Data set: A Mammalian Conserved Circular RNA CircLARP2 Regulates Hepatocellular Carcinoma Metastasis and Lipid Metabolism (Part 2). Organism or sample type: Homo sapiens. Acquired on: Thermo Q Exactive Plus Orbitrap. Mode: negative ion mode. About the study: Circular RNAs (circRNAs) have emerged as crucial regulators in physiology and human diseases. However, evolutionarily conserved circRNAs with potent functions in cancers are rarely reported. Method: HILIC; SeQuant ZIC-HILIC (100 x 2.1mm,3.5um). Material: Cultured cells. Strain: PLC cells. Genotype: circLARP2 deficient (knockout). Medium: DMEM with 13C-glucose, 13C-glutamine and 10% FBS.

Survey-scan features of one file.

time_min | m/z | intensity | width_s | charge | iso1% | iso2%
6.76 | 600.854 | 1.6e5 | 2 | - | - | -
6.76 | 578.869 | 1.5e5 | 2 | - | - | -
6.76 | 410.860 | 1.5e5 | 3 | - | - | -
6.76 | 593.367 | 2.0e5 | 3 | 1 | 43 | -
6.79 | 429.179 | 9.0e5 | 4 | - | - | -
6.79 | 397.168 | 8.0e5 | 3 | 1 | 31 | 13
6.79 | 553.198 | 7.0e5 | 4 | 1 | 27 | -
6.79 | 199.851 | 5.5e5 | 9 | - | - | -
6.79 | 427.178 | 2.9e5 | 4 | - | - | -
6.79 | 431.174 | 2.6e5 | 3 | - | - | -
6.79 | 295.295 | 4.3e5 | 3 | 1 | 16 | -
6.79 | 400.147 | 3.0e5 | 2 | 1 | 31 | 25
6.79 | 495.166 | 1.5e5 | 4 | - | - | -
6.79 | 733.417 | 1.4e5 | 2 | - | - | -
6.79 | 291.282 | 6.1e5 | 3 | 1 | 21 | -
6.79 | 293.289 | 6.1e5 | 3 | 1 | 18 | -
6.79 | 289.275 | 4.1e5 | 3 | 1 | 27 | -
6.79 | 426.171 | 3.4e5 | 3 | - | - | -
6.79 | 662.422 | 3.1e5 | 2 | 1 | 54 | 27
6.79 | 646.427 | 2.3e5 | 2 | 1 | 49 | 26
6.79 | 379.179 | 2.2e5 | 2 | - | - | -
6.79 | 653.474 | 1.8e5 | 3 | 1 | 46 | -
6.79 | 287.269 | 1.8e5 | 3 | - | - | -
6.79 | 721.462 | 1.7e5 | 3 | 1 | 48 | 21
6.79 | 789.449 | 1.5e5 | 3 | 1 | 74 | -
6.80 | 423.327 | 6.0e5 | 2 | 1 | 32 | -
6.80 | 665.430 | 2.7e5 | 3 | 1 | 39 | 32
6.80 | 297.302 | 2.4e5 | 3 | - | - | -
6.80 | 393.214 | 1.7e5 | 3 | - | - | -
6.80 | 468.182 | 1.9e5 | 3 | 1 | 36 | -
6.80 | 430.182 | 1.9e5 | 4 | - | - | -
6.81 | 497.166 | 4.4e5 | 4 | - | - | -
6.81 | 503.169 | 2.3e5 | 4 | - | - | -
6.81 | 435.182 | 1.5e5 | 3 | - | - | -
6.81 | 357.280 | 3.8e5 | 2 | 1 | 31 | -
6.81 | 469.284 | 3.3e5 | 8 | 1 | 35 | -
6.81 | 359.286 | 2.2e5 | 2 | 1 | 32 | -
6.81 | 499.161 | 1.6e5 | 4 | - | - | -
6.82 | 410.176 | 4.8e5 | 4 | - | - | -
6.82 | 621.186 | 4.0e5 | 5 | 1 | 34 | -
6.82 | 565.154 | 2.7e5 | 5 | - | - | -
6.82 | 689.173 | 2.6e5 | 3 | - | - | -
6.82 | 469.340 | 1.8e5 | 3 | 1 | 34 | -
6.82 | 481.381 | 1.8e5 | 2 | - | - | -
6.82 | 479.374 | 1.6e5 | 4 | 1 | 44 | -
6.82 | 633.142 | 2.4e5 | 2 | 1 | 29 | 34
6.83 | 757.161 | 1.4e5 | 3 | - | - | -
6.85 | 184.916 | 2.4e5 | 39 | - | - | -
6.86 | 447.333 | 4.5e5 | 2 | - | - | -
6.86 | 146.938 | 6.9e5 | 27 | - | - | -
6.86 | 104.929 | 1.6e5 | 39 | - | - | -
6.86 | 618.812 | 1.5e5 | 4 | - | - | -
6.88 | 148.919 | 3.4e5 | 39 | - | - | -
6.88 | 102.949 | 2.0e5 | 18 | - | - | -
6.88 | 403.306 | 6.8e5 | 2 | - | - | -
6.89 | 462.878 | 2.4e5 | 30 | - | - | -
6.89 | 310.931 | 1.4e5 | 16 | - | - | -
6.89 | 260.916 | 8.8e5 | 38 | - | - | -
6.89 | 394.890 | 7.8e5 | 32 | - | - | -
6.89 | 262.912 | 3.7e5 | 38 | - | - | -
6.89 | 466.873 | 3.4e5 | 38 | - | - | -
6.89 | 258.916 | 3.3e5 | 33 | - | - | -
6.89 | 464.878 | 8.4e5 | 38 | - | - | -
6.89 | 393.278 | 5.8e5 | 2 | 1 | 24 | 31
6.89 | 326.903 | 5.7e5 | 29 | - | - | -
6.89 | 134.894 | 5.1e5 | 3 | - | - | -
6.89 | 457.226 | 3.4e5 | 3 | 1 | 42 | -
6.89 | 242.943 | 2.4e5 | 14 | - | - | -
6.89 | 440.223 | 2.1e5 | 3 | - | - | -
6.89 | 180.899 | 1.7e5 | 10 | - | - | -
6.89 | 404.310 | 1.6e5 | 3 | - | - | -
6.89 | 384.862 | 1.4e5 | 10 | - | - | -
6.90 | 388.858 | 2.9e5 | 38 | - | - | -
6.90 | 129.936 | 2.8e5 | 7 | - | - | -
6.90 | 190.928 | 9.2e5 | 31 | - | - | -
6.90 | 160.935 | 5.7e5 | 3 | - | - | -
6.90 | 381.174 | 2.4e5 | 2 | - | - | -
6.90 | 449.306 | 2.3e5 | 2 | 1 | 25 | -
6.90 | 530.865 | 1.7e5 | 17 | - | - | -
6.90 | 159.939 | 1.5e5 | 3 | - | - | -
6.90 | 896.587 | 1.4e5 | 2 | - | - | -
6.91 | 146.923 | 8.8e5 | 39 | - | - | -
6.91 | 173.926 | 1.6e5 | 8 | - | - | -
6.91 | 598.853 | 1.5e5 | 20 | - | - | -
6.91 | 148.939 | 2.2e5 | 39 | - | - | -
6.93 | 194.924 | 6.7e5 | 39 | - | - | -
6.93 | 196.937 | 1.6e5 | 39 | - | - | -
6.93 | 274.885 | 3.1e5 | 39 | - | - | -
6.93 | 307.264 | 2.0e5 | 2 | - | - | -
6.94 | 102.933 | 2.8e5 | 40 | - | - | -
6.94 | 346.862 | 2.1e5 | 11 | - | - | -
6.94 | 528.840 | 1.9e5 | 11 | - | - | -
6.95 | 888.561 | 2.9e5 | 11 | - | - | -
6.95 | 864.561 | 3.0e5 | 11 | - | - | -
6.95 | 898.594 | 2.4e5 | 2 | 1 | 67 | -
6.95 | 136.894 | 2.0e5 | 39 | - | - | -
6.95 | 310.914 | 1.5e5 | 6 | - | - | -
6.95 | 866.567 | 1.5e5 | 6 | - | - | -
6.95 | 223.798 | 1.5e5 | 2 | - | - | -
6.95 | 902.609 | 1.4e5 | 6 | - | - | -
6.97 | 674.844 | 3.2e5 | 6 | - | - | -
6.98 | 342.872 | 3.9e5 | 39 | - | - | -
6.98 | 410.860 | 2.7e5 | 39 | - | - | -
6.98 | 742.831 | 1.9e5 | 6 | - | - | -
6.98 | 185.911 | 1.7e5 | 11 | - | - | -
6.98 | 596.828 | 1.6e5 | 6 | - | - | -
6.98 | 488.840 | 1.5e5 | 11 | - | - | -
6.99 | 454.850 | 1.7e5 | 11 | - | - | -
7.00 | 114.990 | 1.5e5 | 16 | - | - | -
7.00 | 532.866 | 6.7e5 | 38 | - | - | -
7.01 | 600.854 | 6.7e5 | 38 | - | - | -
7.02 | 473.221 | 5.3e5 | 3 | 1 | 38 | -
7.02 | 117.919 | 4.8e5 | 12 | - | - | -
7.02 | 440.223 | 2.3e5 | 3 | 1 | 28 | -
7.02 | 118.900 | 1.7e5 | 2 | - | - | -
7.02 | 546.835 | 1.6e5 | 12 | - | - | -
7.02 | 403.306 | 8.3e5 | 2 | 1 | 18 | -
7.02 | 393.278 | 6.2e5 | 3 | 1 | 26 | 40
7.03 | 397.894 | 1.6e5 | 33 | - | - | -
7.03 | 330.899 | 7.3e5 | 38 | - | - | -
7.03 | 231.931 | 3.6e5 | 40 | - | - | -
7.03 | 736.829 | 3.0e5 | 38 | 1 | 13 | -
7.03 | 534.861 | 2.6e5 | 38 | - | - | -
7.03 | 378.918 | 1.7e5 | 20 | - | - | -
7.05 | 309.271 | 1.7e5 | 3 | - | - | -
7.05 | 895.583 | 1.5e5 | 2 | - | - | -
7.06 | 596.394 | 1.9e5 | 2 | - | - | -
7.06 | 307.264 | 3.3e5 | 2 | 1 | 24 | -
7.07 | 437.342 | 2.0e5 | 2 | - | - | -
7.09 | 182.900 | 1.7e5 | 38 | - | - | -
7.10 | 117.919 | 3.5e5 | 22 | - | - | -
7.11 | 414.850 | 2.2e5 | 27 | - | - | -
7.12 | 897.591 | 2.0e5 | 2 | - | - | -
7.12 | 185.911 | 1.5e5 | 26 | - | - | -
7.13 | 102.957 | 6.6e5 | 23 | - | - | -
7.13 | 216.934 | 1.4e5 | 26 | - | - | -
7.13 | 215.922 | 2.9e5 | 25 | - | - | -
7.13 | 282.883 | 2.1e5 | 25 | - | - | -
7.13 | 669.459 | 1.5e5 | 2 | - | - | -
7.15 | 550.825 | 1.5e5 | 25 | - | - | -
7.15 | 443.247 | 5.4e5 | 3 | 1 | 28 | -
7.15 | 395.259 | 2.2e5 | 2 | - | - | -
7.15 | 898.595 | 1.8e5 | 3 | - | - | -
7.16 | 915.600 | 2.6e5 | 2 | 1 | 64 | -
7.16 | 478.847 | 2.2e5 | 38 | - | - | -
7.18 | 392.865 | 2.9e5 | 26 | - | - | -
7.18 | 320.871 | 1.6e5 | 38 | - | - | -
7.18 | 188.903 | 3.9e5 | 27 | - | - | -
7.18 | 386.940 | 1.5e5 | 9 | - | - | -
7.19 | 850.819 | 2.0e5 | 22 | - | - | -
7.20 | 102.957 | 6.5e5 | 4 | - | - | -
7.20 | 362.938 | 4.8e5 | 27 | - | - | -
7.20 | 285.877 | 3.6e5 | 26 | - | - | -
7.20 | 482.837 | 2.9e5 | 26 | - | - | -
7.20 | 742.831 | 2.6e5 | 24 | - | - | -
7.20 | 670.837 | 1.9e5 | 37 | - | - | -
7.20 | 420.852 | 1.4e5 | 25 | 1 | 43 | -
7.21 | 333.938 | 2.1e5 | 38 | - | - | -
7.21 | 403.895 | 1.9e5 | 26 | - | - | -
7.22 | 318.875 | 2.7e5 | 38 | - | - | -
7.22 | 738.825 | 1.4e5 | 31 | - | - | -
7.23 | 386.862 | 3.8e5 | 38 | - | - | -
7.23 | 400.884 | 1.4e5 | 28 | - | - | -
7.24 | 181.976 | 1.5e5 | 31 | - | - | -
7.25 | 602.849 | 2.4e5 | 38 | - | - | -
7.25 | 168.921 | 1.6e5 | 40 | - | - | -
7.25 | 590.825 | 1.6e5 | 19 | - | - | -
7.26 | 488.840 | 1.4e5 | 25 | - | - | -
7.26 | 432.865 | 1.4e5 | 5 | - | - | -
7.26 | 498.913 | 3.1e5 | 27 | - | - | -
7.27 | 324.877 | 2.5e5 | 26 | - | - | -
7.27 | 804.817 | 2.2e5 | 22 | - | - | -
7.27 | 424.928 | 1.5e5 | 9 | - | - | -
7.28 | 359.296 | 2.2e5 | 3 | 1 | 32 | -
7.28 | 243.953 | 1.4e5 | 23 | - | - | -
7.29 | 361.302 | 1.9e5 | 2 | - | - | -
7.31 | 223.841 | 3.4e5 | 25 | - | - | -
7.31 | 104.954 | 2.9e5 | 40 | - | - | -
7.31 | 294.950 | 2.8e5 | 39 | - | - | -
7.31 | 782.832 | 2.6e5 | 21 | - | - | -
7.31 | 250.964 | 1.9e5 | 39 | - | - | -
7.32 | 430.925 | 4.5e5 | 38 | - | - | -
7.32 | 220.846 | 2.1e5 | 24 | - | - | -
7.32 | 657.889 | 2.0e5 | 26 | - | - | -
7.32 | 500.853 | 1.4e5 | 23 | - | - | -
7.33 | 129.976 | 3.6e5 | 39 | - | - | -
7.33 | 469.913 | 1.4e5 | 38 | - | - | -
7.34 | 340.940 | 1.9e5 | 25 | - | - | -
7.34 | 198.864 | 1.6e5 | 15 | - | - | -
7.34 | 878.806 | 1.4e5 | 18 | - | - | -
7.34 | 199.931 | 2.7e5 | 39 | - | - | -
7.34 | 528.840 | 1.8e5 | 25 | - | - | -
7.34 | 664.815 | 1.5e5 | 18 | - | - | -
7.34 | 918.807 | 1.4e5 | 15 | - | - | -
7.35 | 102.957 | 7.1e5 | 6 | - | - | -
7.35 | 240.929 | 4.2e5 | 39 | - | - | -
7.35 | 376.903 | 3.1e5 | 27 | - | - | -
7.35 | 369.301 | 1.4e5 | 3 | - | - | -
7.36 | 170.944 | 3.4e5 | 39 | - | - | -
7.36 | 460.853 | 2.3e5 | 25 | - | - | -
7.36 | 296.890 | 2.1e5 | 39 | - | - | -
7.37 | 580.399 | 2.3e5 | 4 | - | - | -
7.37 | 539.870 | 1.7e5 | 25 | - | - | -
7.38 | 317.951 | 5.3e5 | 39 | - | - | -
7.39 | 409.311 | 5.3e5 | 2 | 1 | 35 | -
7.39 | 527.395 | 3.9e5 | 3 | 1 | 35 | -
7.39 | 596.828 | 1.8e5 | 24 | - | - | -
7.40 | 266.919 | 9.3e5 | 27 | - | - | -
7.40 | 470.881 | 8.9e5 | 26 | 1 | 19 | -
7.40 | 724.873 | 8.9e5 | 37 | - | - | -
7.40 | 226.963 | 8.4e5 | 40 | - | - | -
7.40 | 374.906 | 8.1e5 | 39 | - | - | -
7.40 | 538.869 | 8.1e5 | 26 | - | - | -
7.40 | 510.882 | 7.8e5 | 38 | - | - | -
7.40 | 102.957 | 6.6e5 | 5 | - | - | -
7.40 | 606.856 | 6.0e5 | 25 | 1 | 19 | -
7.40 | 646.857 | 4.8e5 | 37 | 1 | 13 | 40
7.40 | 668.841 | 4.6e5 | 38 | - | - | -
7.40 | 674.844 | 4.1e5 | 25 | - | - | -
7.40 | 566.900 | 2.5e5 | 26 | - | - | -
7.40 | 580.867 | 2.4e5 | 35 | - | - | -
7.40 | 634.888 | 2.0e5 | 22 | - | - | -
7.40 | 810.819 | 1.8e5 | 21 | - | - | -
7.40 | 353.927 | 1.7e5 | 26 | - | - | -
7.40 | 537.901 | 1.6e5 | 14 | - | - | -
7.40 | 568.840 | 1.5e5 | 20 | - | - | -
7.40 | 401.925 | 1.4e5 | 11 | - | - | -
7.41 | 792.861 | 6.0e5 | 29 | 1 | 19 | -
7.42 | 335.907 | 1.8e5 | 25 | - | - | -
7.42 | 265.951 | 1.8e5 | 39 | - | - | -
7.42 | 522.914 | 1.5e5 | 23 | - | - | -
7.43 | 578.869 | 7.5e5 | 38 | - | - | -
7.43 | 308.916 | 4.8e5 | 39 | - | - | -
7.43 | 714.844 | 4.1e5 | 22 | - | - | -
7.43 | 928.836 | 2.4e5 | 17 | - | - | -
7.43 | 716.841 | 1.5e5 | 11 | - | - | -
7.43 | 442.894 | 7.9e5 | 38 | - | - | -
7.43 | 421.311 | 6.7e5 | 2 | 1 | 29 | -
7.43 | 860.848 | 3.5e5 | 21 | - | - | -
7.43 | 444.891 | 2.6e5 | 38 | - | - | -
7.44 | 318.952 | 2.2e5 | 37 | - | - | -
7.44 | 505.332 | 1.7e5 | 3 | 1 | 42 | -
7.44 | 590.902 | 1.3e5 | 6 | - | - | -
7.45 | 658.812 | 1.5e5 | 25 | - | - | -
7.45 | 512.879 | 2.3e5 | 37 | - | - | -
7.46 | 582.414 | 2.5e5 | 2 | 1 | 31 | -
7.46 | 827.164 | 1.6e5 | 1 | - | - | -
7.47 | 691.189 | 2.7e5 | 2 | 1 | 36 | -
7.47 | 759.176 | 2.1e5 | 1 | 1 | 31 | -
7.47 | 635.158 | 1.8e5 | 2 | - | - | -
7.47 | 567.170 | 1.7e5 | 2 | - | - | -
7.48 | 412.192 | 1.7e5 | 5 | - | - | -
7.49 | 117.919 | 5.0e5 | 2 | - | - | -
7.49 | 505.185 | 2.0e5 | 4 | 1 | 38 | -
7.49 | 555.214 | 8.2e5 | 4 | 1 | 31 | 8
7.49 | 134.894 | 7.1e5 | 2 | - | - | -
7.49 | 295.304 | 6.6e5 | 2 | 1 | 17 | -
7.49 | 293.298 | 5.7e5 | 2 | 1 | 22 | -
7.49 | 431.195 | 5.7e5 | 4 | 1 | 26 | 34
7.49 | 156.981 | 5.5e5 | 4 | - | - | -
7.49 | 160.935 | 4.3e5 | 2 | - | - | -
7.49 | 102.938 | 4.2e5 | 17 | - | - | -
7.49 | 297.311 | 4.1e5 | 2 | 1 | 16 | -
7.49 | 291.291 | 3.7e5 | 2 | 1 | 26 | -
7.49 | 428.186 | 3.3e5 | 2 | 1 | 40 | -
7.49 | 793.480 | 3.1e5 | 3 | 1 | 37 | -
7.49 | 199.851 | 3.0e5 | 4 | - | - | -
7.49 | 118.927 | 3.0e5 | 4 | - | - | -
7.49 | 381.195 | 3.0e5 | 2 | - | - | -
7.49 | 650.458 | 2.9e5 | 2 | 1 | 40 | -
7.49 | 136.891 | 2.8e5 | 1 | - | - | -
7.49 | 132.942 | 2.7e5 | 13 | - | - | -
7.49 | 402.163 | 2.6e5 | 2 | 1 | 31 | 31
7.49 | 589.518 | 2.5e5 | 2 | 1 | 44 | -
7.49 | 669.461 | 2.0e5 | 2 | 1 | 45 | -
7.49 | 289.284 | 2.0e5 | 2 | 1 | 33 | -
7.49 | 299.318 | 1.9e5 | 2 | - | - | -
7.49 | 101.924 | 1.9e5 | 4 | - | - | -
7.49 | 470.198 | 1.7e5 | 2 | 1 | 36 | -
7.49 | 537.123 | 1.5e5 | 2 | 1 | 43 | -
7.49 | 361.285 | 1.5e5 | 2 | - | - | -
7.49 | 118.900 | 1.5e5 | 1 | - | - | -
7.49 | 477.197 | 1.4e5 | 4 | 1 | 27 | 36
7.49 | 117.925 | 1.4e5 | 12 | - | - | -
7.49 | 142.980 | 1.4e5 | 3 | - | - | -
7.49 | 258.901 | 1.4e5 | 6 | - | - | -
7.49 | 150.889 | 1.4e5 | 3 | - | - | -
7.49 | 114.934 | 5.2e5 | 4 | - | - | -
7.49 | 113.926 | 3.5e5 | 4 | - | - | -
7.49 | 197.049 | 2.3e5 | 3 | - | - | -
7.50 | 657.505 | 4.1e5 | 2 | 1 | 41 | 16
7.50 | 725.493 | 3.7e5 | 2 | 1 | 45 | 16
7.50 | 666.453 | 3.1e5 | 2 | 1 | 46 | -
7.50 | 395.229 | 2.6e5 | 2 | - | - | -
7.50 | 499.182 | 2.5e5 | 4 | 1 | 31 | 36
7.50 | 393.223 | 2.4e5 | 2 | - | - | -
7.50 | 195.033 | 1.7e5 | 4 | - | - | -
7.50 | 415.179 | 1.5e5 | 2 | - | - | -
7.50 | 409.209 | 1.4e5 | 3 | - | - | -
7.52 | 560.333 | 3.4e5 | 3 | 1 | 33 | -
7.52 | 323.327 | 1.5e5 | 2 | - | - | -
7.53 | 311.287 | 9.0e5 | 2 | 1 | 25 | 24
7.53 | 623.201 | 3.9e5 | 2 | 1 | 35 | -
7.53 | 201.859 | 3.0e5 | 31 | - | - | -
7.53 | 691.189 | 2.8e5 | 2 | 1 | 31 | -
7.53 | 230.869 | 2.0e5 | 2 | - | - | -
7.53 | 635.157 | 1.8e5 | 2 | - | - | -
7.53 | 628.321 | 1.7e5 | 3 | 1 | 32 | -
7.53 | 759.177 | 1.6e5 | 3 | 1 | 42 | -
7.53 | 445.255 | 1.4e5 | 2 | 1 | 35 | -
7.56 | 596.828 | 1.4e5 | 3 | - | - | -
7.56 | 326.903 | 2.5e5 | 28 | - | - | -
7.56 | 804.817 | 2.1e5 | 27 | - | - | -
7.57 | 174.956 | 2.6e5 | 20 | - | - | -
7.58 | 134.894 | 6.2e5 | 3 | - | - | -
7.58 | 534.861 | 2.2e5 | 22 | - | - | -
7.58 | 136.892 | 2.2e5 | 2 | - | - | -
7.58 | 383.189 | 1.8e5 | 2 | - | - | -
7.58 | 150.889 | 1.8e5 | 1 | - | - | -
7.58 | 181.054 | 7.2e5 | 25 | - | - | -
7.58 | 148.061 | 6.2e5 | 50 | - | - | -
7.58 | 668.841 | 4.4e5 | 35 | - | - | -
7.59 | 532.866 | 5.5e5 | 38 | - | - | -
7.59 | 190.928 | 4.2e5 | 34 | - | - | -
7.59 | 262.912 | 2.7e5 | 32 | - | - | -
7.59 | 602.849 | 2.1e5 | 28 | - | - | -
7.59 | 129.936 | 1.4e5 | 3 | - | - | -
7.60 | 146.923 | 5.7e5 | 51 | - | - | -
7.60 | 600.854 | 5.0e5 | 37 | - | - | -
7.60 | 466.873 | 3.4e5 | 23 | 1 | 13 | -
7.60 | 132.923 | 2.8e5 | 47 | - | - | -
7.60 | 462.878 | 1.5e5 | 9 | - | - | -
7.60 | 311.287 | 1.9e5 | 2 | - | - | -
7.61 | 397.332 | 2.5e5 | 2 | 1 | 30 | -
7.61 | 132.868 | 1.9e5 | 13 | - | - | -
7.62 | 398.886 | 7.2e5 | 37 | - | - | -
7.62 | 346.862 | 1.5e5 | 24 | - | - | -
7.62 | 274.885 | 2.4e5 | 35 | - | - | -
7.63 | 414.850 | 1.8e5 | 28 | - | - | -
7.63 | 546.835 | 1.4e5 | 25 | - | - | -
7.63 | 260.916 | 6.4e5 | 39 | - | - | -
7.63 | 464.878 | 6.9e5 | 38 | - | - | -
7.63 | 330.899 | 5.0e5 | 38 | 1 | 10 | -
7.64 | 184.916 | 1.9e5 | 10 | - | - | -
7.64 | 102.957 | 6.8e5 | 10 | - | - | -
7.64 | 148.919 | 2.4e5 | 39 | - | - | -
7.65 | 223.841 | 3.2e5 | 29 | - | - | -
7.65 | 423.348 | 3.2e5 | 2 | 1 | 34 | -
7.65 | 172.941 | 1.4e5 | 49 | - | - | -
7.66 | 482.837 | 2.4e5 | 34 | - | - | -
7.66 | 258.916 | 1.7e5 | 30 | - | - | -
7.66 | 335.296 | 1.8e5 | 2 | - | - | -
7.67 | 144.923 | 3.9e5 | 32 | - | - | -
7.67 | 136.894 | 1.7e5 | 20 | - | - | -
7.68 | 102.933 | 1.9e5 | 39 | - | - | -
7.70 | 324.877 | 2.4e5 | 35 | - | - | -
7.70 | 243.953 | 1.4e5 | 6 | - | - | -
7.71 | 410.860 | 2.4e5 | 26 | 1 | 18 | -
7.71 | 220.846 | 1.6e5 | 18 | - | - | -
7.71 | 148.939 | 1.4e5 | 33 | - | - | -
7.72 | 318.875 | 2.2e5 | 27 | - | - | -
7.72 | 388.858 | 2.0e5 | 36 | - | - | -
7.73 | 102.957 | 7.5e5 | 9 | - | - | -
7.74 | 320.871 | 1.4e5 | 16 | - | - | -
7.74 | 510.881 | 8.9e5 | 49 | - | - | -
7.74 | 386.862 | 3.1e5 | 36 | - | - | -
7.76 | 394.890 | 4.1e5 | 35 | - | - | -
7.77 | 121.029 | 3.0e5 | 68 | - | - | -
7.77 | 296.890 | 2.0e5 | 46 | - | - | -
7.77 | 118.927 | 1.6e5 | 4 | - | - | -
7.79 | 201.859 | 3.2e5 | 31 | - | - | -
7.79 | 335.907 | 2.1e5 | 40 | - | - | -
7.79 | 282.883 | 1.9e5 | 22 | - | - | -
7.79 | 478.847 | 1.8e5 | 19 | - | - | -
7.79 | 664.815 | 1.6e5 | 27 | - | - | -
7.79 | 898.594 | 1.4e5 | 4 | - | - | -
7.79 | 471.882 | 1.7e5 | 42 | - | - | -
7.80 | 736.829 | 3.0e5 | 23 | 1 | 23 | -
7.80 | 810.819 | 2.7e5 | 2 | - | - | -
7.80 | 658.890 | 1.5e5 | 12 | - | - | -
7.80 | 872.804 | 1.5e5 | 5 | - | - | -
7.80 | 198.864 | 1.4e5 | 11 | - | - | -
7.80 | 889.567 | 1.3e5 | 2 | - | - | -
7.81 | 118.927 | 1.4e5 | 3 | - | - | -
7.82 | 342.872 | 3.1e5 | 39 | - | - | -
7.82 | 566.900 | 3.1e5 | 34 | - | - | -
7.84 | 188.903 | 3.3e5 | 50 | - | - | -
7.84 | 333.938 | 2.3e5 | 45 | - | - | -
7.84 | 607.858 | 1.7e5 | 24 | - | - | -
7.84 | 340.940 | 1.7e5 | 32 | - | - | -
7.84 | 185.911 | 1.7e5 | 33 | - | - | -
7.86 | 606.856 | 6.8e5 | 35 | - | - | -
7.86 | 362.938 | 5.1e5 | 46 | - | - | -
7.86 | 385.939 | 4.9e5 | 57 | - | - | -
7.86 | 170.944 | 3.9e5 | 55 | - | - | -
7.86 | 285.877 | 3.6e5 | 37 | - | - | -
7.86 | 376.903 | 3.2e5 | 57 | - | - | -
7.86 | 294.950 | 3.2e5 | 58 | - | - | -
7.86 | 444.891 | 3.1e5 | 39 | - | - | -
7.86 | 742.831 | 3.0e5 | 33 | - | - | -
